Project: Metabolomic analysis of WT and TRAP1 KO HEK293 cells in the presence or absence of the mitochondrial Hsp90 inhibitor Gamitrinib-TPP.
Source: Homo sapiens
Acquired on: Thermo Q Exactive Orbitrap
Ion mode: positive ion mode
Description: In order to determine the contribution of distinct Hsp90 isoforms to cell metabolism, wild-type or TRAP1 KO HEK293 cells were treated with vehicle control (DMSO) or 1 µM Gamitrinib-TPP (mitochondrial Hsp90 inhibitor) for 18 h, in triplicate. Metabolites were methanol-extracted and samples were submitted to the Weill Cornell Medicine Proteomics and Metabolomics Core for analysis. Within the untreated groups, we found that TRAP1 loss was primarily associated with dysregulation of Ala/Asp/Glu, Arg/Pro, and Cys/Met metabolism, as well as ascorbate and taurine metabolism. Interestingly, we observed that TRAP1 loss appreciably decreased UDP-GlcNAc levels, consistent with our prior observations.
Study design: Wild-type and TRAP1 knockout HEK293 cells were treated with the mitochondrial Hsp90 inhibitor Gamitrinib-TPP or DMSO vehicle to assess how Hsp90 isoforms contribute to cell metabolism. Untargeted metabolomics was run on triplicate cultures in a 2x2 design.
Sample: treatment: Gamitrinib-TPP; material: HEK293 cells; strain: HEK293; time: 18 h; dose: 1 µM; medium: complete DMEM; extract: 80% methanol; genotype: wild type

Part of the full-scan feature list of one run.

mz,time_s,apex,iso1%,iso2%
396.259,123,2.4e5,16,-
782.568,123,2.2e5,49,-
281.138,123,2.0e5,16,-
808.584,123,1.4e5,64,-
135.080,123,1.0e5,-,-
175.133,123,9.2e4,-,-
199.180,123,8.2e4,-,-
352.233,123,7.5e4,-,-
744.553,123,7.2e4,34,-
780.553,123,7.0e4,56,-
294.191,123,6.5e4,-,-
772.584,123,6.4e4,45,27
88.569,123,5.9e4,-,-
754.536,123,5.6e4,-,-
488.300,123,5.5e4,-,-
337.258,123,4.7e4,-,-
101.096,123,4.3e4,-,-
460.269,123,4.3e4,-,-
410.347,123,3.8e4,-,-
744.589,123,3.6e4,-,-
724.527,123,3.5e4,-,-
474.285,123,3.4e4,-,-
446.253,123,3.4e4,-,-
295.118,123,3.3e4,-,-
792.590,123,3.2e4,65,-
397.201,123,3.2e4,-,-
409.175,123,3.1e4,-,-
428.322,123,3.0e4,-,-
556.441,123,3.0e4,-,-
453.238,123,2.9e4,-,-
441.208,123,2.9e4,-,-
600.467,123,2.9e4,-,-
688.608,123,2.3e4,-,-
836.614,123,2.2e4,-,-
380.337,123,2.2e4,-,-
410.275,123,2.2e4,-,-
299.149,123,2.1e4,-,-
81.393,123,2.1e4,-,-
784.584,124,1.6e5,53,-
368.228,124,9.9e4,-,-
119.085,124,9.1e4,-,-
746.568,124,8.8e4,48,-
756.553,124,7.8e4,41,-
398.311,124,6.5e4,-,-
718.537,124,5.2e4,-,-
768.588,124,5.1e4,49,-
187.096,124,4.6e4,-,-
766.572,124,4.2e4,-,-
458.234,124,4.2e4,-,-
766.536,124,4.0e4,52,-
427.303,124,3.9e4,-,-
422.348,124,3.7e4,-,-
568.263,124,3.3e4,-,-
468.389,124,3.1e4,-,-
399.251,124,2.8e4,-,-
322.222,124,2.7e4,-,-
795.608,124,2.5e4,-,-
150.077,124,2.5e4,-,-
394.352,124,2.4e4,-,-
352.321,124,2.2e4,-,-
389.251,124,1.8e4,-,-
324.202,125,2.4e5,11,-
387.193,125,2.0e5,24,-
730.538,125,1.5e5,41,-
704.522,125,9.6e4,38,-
404.220,125,9.3e4,-,-
706.537,125,6.6e4,36,-
370.280,125,4.4e4,-,-
395.311,125,4.0e4,-,-
904.590,125,3.8e4,-,-
563.307,125,3.8e4,-,-
75.100,125,2.9e4,-,-
412.254,125,2.9e4,-,-
518.275,125,2.5e4,-,-
211.144,125,2.4e4,-,-
678.506,125,2.3e4,-,-
396.332,125,2.1e4,-,-
776.577,125,1.8e4,-,-
382.316,125,1.7e4,-,-
404.207,126,2.0e5,27,-
284.185,126,1.5e5,14,-
387.180,126,1.4e5,-,-
280.175,126,1.2e5,17,-
263.149,126,7.1e4,-,-
165.091,126,5.1e4,-,-
360.244,126,3.9e4,-,-
768.552,126,3.6e4,-,-
84.057,126,3.4e4,-,-
746.604,126,3.4e4,-,-
718.573,126,3.2e4,-,-
834.598,126,3.1e4,-,-
294.227,126,2.7e4,-,-
752.557,126,2.5e4,-,-
355.063,126,2.5e4,-,-
755.539,126,2.5e4,-,-
740.521,126,2.3e4,-,-
496.421,126,1.7e4,-,-
256.191,128,4.9e4,-,-
326.254,128,4.2e4,-,-
260.186,128,2.6e4,-,-
647.458,128,2.5e4,-,-
409.162,128,2.0e4,-,-
244.119,128,1.7e4,-,-
316.212,129,1.3e5,25,-
330.246,129,2.4e4,-,-
87.055,129,1.8e4,-,-
312.238,130,6.5e4,-,-
252.159,130,2.5e4,-,-
216.138,130,2.5e4,-,-
198.185,130,2.0e4,-,-
188.176,130,1.8e4,-,-
703.574,132,7.6e4,39,-
356.265,132,4.3e4,-,-
342.249,132,3.4e4,-,-
701.558,132,3.2e4,-,-
192.138,132,2.1e4,-,-
298.222,133,1.6e5,12,-
281.196,133,3.5e4,-,-
268.212,133,2.8e4,-,-
187.181,133,1.6e4,-,-
237.170,134,1.3e5,10,-
251.185,134,8.2e4,-,-
254.196,134,7.9e4,-,-
207.159,134,5.3e4,-,-
225.196,134,3.4e4,-,-
309.227,134,3.3e4,-,-
143.118,134,3.2e4,-,-
178.036,134,3.2e4,-,-
123.080,134,3.1e4,-,-
295.211,134,2.4e4,-,-
181.122,134,2.2e4,-,-
224.186,134,2.2e4,-,-
250.178,134,2.1e4,-,-
102.066,134,1.8e4,-,-
139.075,134,1.8e4,-,-
115.075,134,1.7e4,-,-
273.091,135,5.2e4,-,-
279.093,135,3.3e4,-,-
193.144,137,5.5e4,-,-
606.871,137,3.6e4,-,-
154.123,137,2.4e4,-,-
890.520,137,2.3e4,61,-
238.120,137,2.1e4,-,-
99.160,137,2.1e4,-,-
274.183,137,1.7e4,-,-
210.170,138,3.0e4,-,-
284.206,138,2.6e4,-,-
199.133,138,1.7e4,-,-
98.938,139,1.6e5,-,-
260.168,139,9.6e4,-,-
99.049,139,9.1e4,-,-
98.936,139,8.2e4,-,-
240.180,139,5.9e4,-,-
223.154,139,5.5e4,-,-
694.421,139,4.2e4,65,-
99.047,139,4.2e4,-,-
170.154,139,2.1e4,-,-
117.066,139,1.9e4,-,-
216.160,139,1.8e4,-,-
584.356,140,5.6e4,-,-
540.330,140,3.6e4,57,-
652.411,140,2.9e4,-,-
716.435,140,2.9e4,74,-
692.406,140,2.3e4,-,-
738.447,140,2.3e4,71,-
304.285,140,1.9e4,-,-
650.396,142,5.0e4,83,-
672.408,142,4.6e4,68,-
604.354,142,4.2e4,-,-
149.117,142,1.7e4,-,-
246.152,143,1.6e5,13,-
179.128,143,6.6e4,-,-
606.369,143,6.6e4,27,-
564.359,143,6.5e4,30,-
628.382,143,5.6e4,52,-
608.385,143,4.2e4,34,-
196.154,143,4.0e4,-,-
560.328,143,3.4e4,-,-
518.318,143,3.3e4,-,-
648.380,143,2.8e4,-,-
258.279,143,2.1e4,-,-
520.333,144,9.8e4,24,-
179.064,144,6.0e4,-,-
562.343,144,5.0e4,62,-
134.096,144,4.6e4,-,-
290.269,144,3.3e4,-,-
434.339,144,2.3e4,-,-
102.496,144,1.9e4,-,-
760.461,144,1.8e4,-,-
476.306,146,1.4e5,23,-
196.133,146,8.2e4,-,-
432.280,147,2.0e5,19,-
290.142,147,3.4e4,-,-
516.302,147,2.7e4,-,-
584.858,147,2.6e4,-,-
215.125,147,1.8e4,-,-
472.275,147,1.7e4,-,-
480.345,147,1.7e4,-,-
170.129,148,4.3e4,-,-
230.248,150,1.8e5,14,-
